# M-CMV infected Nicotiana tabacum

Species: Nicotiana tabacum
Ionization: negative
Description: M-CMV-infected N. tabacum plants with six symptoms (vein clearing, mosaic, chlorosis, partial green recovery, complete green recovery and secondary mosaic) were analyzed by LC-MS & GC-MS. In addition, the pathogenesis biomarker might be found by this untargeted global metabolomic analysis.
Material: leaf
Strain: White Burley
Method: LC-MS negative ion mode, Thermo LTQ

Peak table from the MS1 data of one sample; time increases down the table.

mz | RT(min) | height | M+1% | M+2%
981.7 | 5.80 | 1.0e3 | - | -
132.2 | 5.80 | 9.0e2 | - | -
300.4 | 5.81 | 4.4e3 | - | -
734.7 | 5.81 | 3.7e3 | - | -
857.2 | 5.81 | 3.5e3 | - | -
674.9 | 5.81 | 2.9e3 | 42 | -
369.3 | 5.81 | 2.8e3 | - | -
379.5 | 5.81 | 2.0e3 | - | -
648.7 | 5.81 | 1.8e3 | - | -
434.5 | 5.81 | 1.8e3 | - | -
945.3 | 5.81 | 1.7e3 | 80 | -
523.5 | 5.81 | 1.4e3 | - | -
451.5 | 5.81 | 1.4e3 | - | -
901.7 | 5.81 | 1.4e3 | - | -
410.7 | 5.81 | 1.2e3 | - | -
539.6 | 5.81 | 1.0e3 | - | -
340.5 | 5.81 | 9.4e2 | - | -
666.7 | 5.82 | 4.5e3 | - | -
418.6 | 5.82 | 3.5e3 | - | -
343.6 | 5.82 | 3.4e3 | - | -
657.8 | 5.82 | 3.2e3 | - | -
481.4 | 5.82 | 3.1e3 | - | -
909.1 | 5.82 | 3.0e3 | - | -
931.6 | 5.82 | 2.8e3 | - | -
738.7 | 5.82 | 2.1e3 | - | -
929.4 | 5.82 | 2.0e3 | - | -
615.5 | 5.82 | 1.7e3 | - | -
469.6 | 5.82 | 1.7e3 | - | -
190.3 | 5.82 | 1.5e3 | - | -
964.8 | 5.82 | 1.4e3 | - | -
852.8 | 5.82 | 1.4e3 | - | -
313.4 | 5.82 | 1.3e3 | - | -
987.6 | 5.82 | 1.2e3 | - | -
303.4 | 5.82 | 1.2e3 | - | -
499.4 | 5.82 | 1.1e3 | - | -
428.1 | 5.83 | 4.7e3 | - | -
386.2 | 5.83 | 3.3e3 | - | -
676.8 | 5.83 | 3.0e3 | - | -
134.1 | 5.83 | 2.3e3 | - | -
627.3 | 5.83 | 2.2e3 | - | -
973.4 | 5.83 | 2.1e3 | 96 | -
420.7 | 5.83 | 2.0e3 | - | -
535.5 | 5.83 | 2.0e3 | 57 | -
553.3 | 5.83 | 1.9e3 | - | -
959.3 | 5.83 | 1.6e3 | 93 | -
824.8 | 5.83 | 1.5e3 | - | -
905.6 | 5.83 | 1.5e3 | - | -
898.1 | 5.83 | 1.5e3 | - | -
443.6 | 5.83 | 1.5e3 | - | -
550.6 | 5.83 | 8.0e2 | - | -
356.5 | 5.83 | 3.4e3 | - | -
787.7 | 5.83 | 2.3e3 | - | -
608.8 | 5.83 | 2.0e3 | - | -
397.8 | 5.83 | 1.8e3 | - | -
573.4 | 5.83 | 1.2e3 | - | -
493.6 | 5.83 | 9.8e2 | - | -
141.0 | 5.83 | 9.6e2 | - | -
673.7 | 5.84 | 3.1e3 | - | -
850.6 | 5.84 | 2.1e3 | 71 | -
182.2 | 5.84 | 1.9e3 | - | -
685.6 | 5.84 | 1.8e3 | - | -
376.4 | 5.84 | 1.7e3 | - | -
541.6 | 5.84 | 1.7e3 | - | -
707.7 | 5.84 | 1.5e3 | - | -
891.6 | 5.84 | 1.3e3 | - | -
643.6 | 5.84 | 1.3e3 | - | -
188.2 | 5.84 | 1.1e3 | - | -
933.5 | 5.84 | 1.0e3 | - | -
431.5 | 5.85 | 4.6e3 | - | -
465.6 | 5.85 | 3.6e3 | 37 | -
859.6 | 5.85 | 3.3e3 | - | -
598.8 | 5.85 | 2.9e3 | - | -
360.5 | 5.85 | 2.9e3 | - | -
735.7 | 5.85 | 2.3e3 | - | -
771.6 | 5.85 | 2.1e3 | - | -
587.4 | 5.85 | 1.9e3 | - | -
501.3 | 5.85 | 1.8e3 | - | -
739.7 | 5.85 | 1.6e3 | - | -
581.7 | 5.85 | 1.6e3 | - | -
698.6 | 5.85 | 1.5e3 | - | -
684.0 | 5.85 | 1.4e3 | - | -
995.4 | 5.85 | 1.3e3 | - | -
704.7 | 5.85 | 1.2e3 | - | -
755.4 | 5.86 | 4.2e3 | 60 | -
372.9 | 5.86 | 3.9e3 | - | -
381.6 | 5.86 | 3.2e3 | 38 | -
520.7 | 5.86 | 2.1e3 | - | -
736.9 | 5.86 | 1.8e3 | - | -
691.5 | 5.86 | 1.8e3 | - | -
580.7 | 5.86 | 1.2e3 | - | -
624.5 | 5.86 | 1.1e3 | - | -
393.5 | 5.86 | 5.2e3 | - | -
869.6 | 5.86 | 4.5e3 | - | -
389.1 | 5.86 | 3.3e3 | - | -
384.5 | 5.86 | 2.4e3 | - | -
754.5 | 5.86 | 1.4e3 | - | -
453.7 | 5.86 | 8.7e2 | - | -
334.6 | 5.87 | 4.7e3 | 28 | -
989.8 | 5.87 | 4.2e3 | - | -
327.4 | 5.87 | 3.1e3 | - | -
